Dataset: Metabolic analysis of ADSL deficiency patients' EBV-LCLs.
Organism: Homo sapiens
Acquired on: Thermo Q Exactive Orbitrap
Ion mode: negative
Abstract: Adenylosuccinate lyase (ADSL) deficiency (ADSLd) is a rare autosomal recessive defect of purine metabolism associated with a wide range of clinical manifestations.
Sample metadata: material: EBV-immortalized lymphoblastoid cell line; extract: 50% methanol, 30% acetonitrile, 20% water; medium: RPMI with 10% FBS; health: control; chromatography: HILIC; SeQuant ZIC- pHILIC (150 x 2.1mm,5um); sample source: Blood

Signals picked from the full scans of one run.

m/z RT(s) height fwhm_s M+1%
820.573 81 6.1e6 23 50
255.233 81 5.5e6 12 15
846.589 81 2.6e6 23 51
281.249 81 1.4e6 34 21
818.557 81 1.2e6 21 54
794.555 81 9.6e5 21 -
750.546 81 8.6e5 23 46
277.145 82 3.8e6 10 17
792.541 82 2.3e6 20 39
303.145 82 2.3e6 9 15
848.603 82 1.6e6 24 49
227.202 82 9.3e5 10 15
199.170 83 1.5e6 9 14
374.245 84 1.1e7 11 21
763.563 84 1.5e6 20 47
436.246 84 1.1e6 11 27
395.244 86 9.5e6 13 24
333.092 89 2.1e7 8 17
192.049 89 9.9e6 8 11
289.102 89 2.1e6 8 13
242.176 92 2.7e6 6 14
143.108 92 1.5e6 167 -
165.041 92 1.2e6 21 -
171.103 96 7.3e5 7 -
237.125 97 7.4e6 9 12
202.109 98 2.1e6 4 -
129.056 98 1.5e6 7 -
190.054 99 4.7e6 5 8
192.067 99 1.2e6 5 -
135.045 99 1.0e6 8 -
176.039 101 7.4e5 6 -
169.098 103 2.7e6 21 8
218.103 104 1.1e7 10 9
100.986 104 2.1e6 46 -
102.056 104 8.4e5 31 -
87.045 106 1.4e6 46 -
84.009 106 1.0e6 61 -
123.902 107 8.8e5 50 -
121.030 111 9.8e5 67 -
75.009 112 2.0e6 5 -
76.012 116 1.1e6 5 -
91.022 117 2.1e6 58 -
75.009 121 6.5e7 10 -
93.035 123 4.6e6 282 -
75.009 124 8.5e7 11 -
138.020 127 1.1e6 20 -
87.045 128 1.4e6 29 -
121.030 131 1.0e6 10 -
75.009 132 8.6e7 9 -
91.022 133 2.5e6 27 3
123.902 134 8.8e5 17 -
135.045 137 8.7e5 6 12
75.009 138 9.1e7 5 2
190.054 138 1.4e6 6 8
172.958 139 1.3e6 29 -
138.020 139 9.4e5 6 -
75.009 142 8.9e7 5 3
75.009 144 9.0e7 17 -
129.092 146 7.8e5 713 -
91.022 147 2.0e6 5 -
157.123 149 1.6e6 607 -
94.981 151 6.5e6 101 -
115.077 152 2.2e6 63 -
239.140 152 1.6e6 36 16
114.936 152 1.1e6 8 -
130.931 152 9.8e5 9 -
154.087 152 9.3e5 9 9
237.125 153 1.6e7 7 13
135.045 153 4.6e6 4 7
173.045 153 1.4e6 6 -
123.902 153 9.5e5 63 -
480.310 153 8.3e5 5 -
202.109 153 7.2e5 5 -
157.051 153 7.2e5 6 -
190.054 154 6.3e6 5 7
176.039 154 4.1e6 5 6
121.030 154 3.6e6 6 5
353.049 154 3.3e6 5 21
178.051 154 2.3e6 5 8
192.067 154 2.0e6 4 10
87.045 154 2.0e6 34 5
121.041 154 1.4e6 6 -
85.030 154 1.3e6 8 -
159.056 154 8.8e5 6 -
186.114 154 8.6e5 7 -
137.036 156 2.0e6 5 -
191.083 156 1.0e6 5 -
482.255 156 8.1e5 8 63
168.067 162 1.3e6 9 9
87.009 164 2.8e6 20 4
218.103 170 1.5e7 23 9
91.022 172 1.8e6 10 -
89.024 173 3.3e6 10 -
130.051 175 1.3e6 10 -
130.051 178 1.2e6 18 6
84.009 182 7.3e5 40 -
172.958 187 2.0e6 35 -
89.024 190 1.9e7 14 -
134.047 190 1.6e6 13 5
160.061 191 1.8e6 24 -
89.024 192 3.9e7 6 5
181.051 195 4.2e6 23 10
100.986 196 1.9e6 62 -
91.022 196 1.9e6 49 -
89.024 199 7.3e7 8 -
187.042 199 1.8e6 20 7
91.022 199 1.6e6 8 -
87.045 199 1.4e6 18 -
121.030 200 9.9e5 24 -
100.986 201 1.9e6 29 -
172.958 201 1.9e6 20 -
89.024 205 6.0e7 5 4
94.981 207 6.9e6 40 -
87.045 207 1.4e6 11 -
112.052 209 7.2e5 11 -
166.054 210 3.1e6 167 -
90.028 211 2.2e6 10 -
121.030 214 9.2e5 13 -
146.966 216 1.7e6 14 -
89.024 217 3.9e7 8 -
164.072 220 4.2e6 16 10
306.058 223 2.5e6 13 9
243.062 223 8.9e5 13 12
237.092 226 9.8e6 29 9
372.105 226 1.0e6 13 15
128.035 229 7.9e7 8 0
115.077 230 2.1e6 405 -
84.009 230 7.2e5 20 -
213.013 231 9.8e5 14 7
87.045 234 1.5e6 50 -
84.009 235 8.0e5 34 -
150.017 236 1.3e6 33 -
217.083 238 2.1e6 30 10
128.040 238 7.4e5 30 -
135.031 238 7.4e5 14 -
279.060 239 9.8e5 25 -
128.035 240 1.0e8 25 5
121.030 240 9.4e5 20 -
128.030 244 7.4e5 15 -
302.001 246 1.6e6 29 -
121.030 249 9.7e5 8 -
138.020 251 9.8e5 29 -
147.049 256 7.4e5 29 -
94.981 258 7.1e6 30 0
131.091 258 1.1e6 15 -
121.030 259 9.7e5 15 -
146.046 260 1.2e7 30 -
89.024 263 3.8e6 11 -
94.981 264 7.2e6 8 -
131.091 264 7.6e5 9 -
166.054 265 3.4e6 23 -
94.981 270 7.4e6 8 -
89.024 270 3.2e6 25 -
87.045 270 1.4e6 30 -
89.024 275 3.0e6 4 -
84.009 278 7.4e5 5 5
166.054 279 3.3e6 28 -
130.087 280 1.6e7 42 7
267.074 283 1.7e6 18 12
84.009 284 7.5e5 22 -
94.981 287 7.6e6 8 -
121.030 288 9.4e5 29 -
91.022 289 1.9e6 60 -
148.044 293 2.7e6 17 5
94.981 297 7.8e6 6 -
87.045 306 1.4e6 13 -
94.981 308 8.0e6 18 -
203.083 314 8.7e5 20 13
194.906 314 7.3e5 121 -
151.026 315 2.9e6 22 5
172.958 317 3.0e6 107 -
91.022 320 1.9e6 54 -
166.054 321 3.5e6 46 -
94.981 341 8.2e6 25 -
87.045 343 1.5e6 51 -
80.917 345 7.2e5 8 -
138.020 348 9.7e5 70 -
84.009 349 7.3e5 18 -
166.054 350 3.2e6 8 -
169.850 350 7.2e5 29 -
166.054 354 3.3e6 40 -
100.986 356 1.9e6 138 -
91.022 358 1.8e6 10 -
116.072 360 3.9e6 23 6
93.035 363 3.6e6 8 -
124.122 365 2.5e7 23 5
94.981 365 7.8e6 65 -
121.030 365 9.7e5 93 -
123.902 367 1.2e6 15 -
138.020 368 9.7e5 9 -
138.020 373 8.1e5 6 -
96.970 377 4.8e6 8 -
138.020 380 8.7e5 9 -
96.970 383 9.9e6 6 -
87.045 384 1.4e6 25 -
187.038 384 1.0e6 19 7
171.831 385 1.8e6 28 -
169.834 388 3.7e6 29 -
167.837 388 3.0e6 29 -
94.925 389 9.3e5 9 -
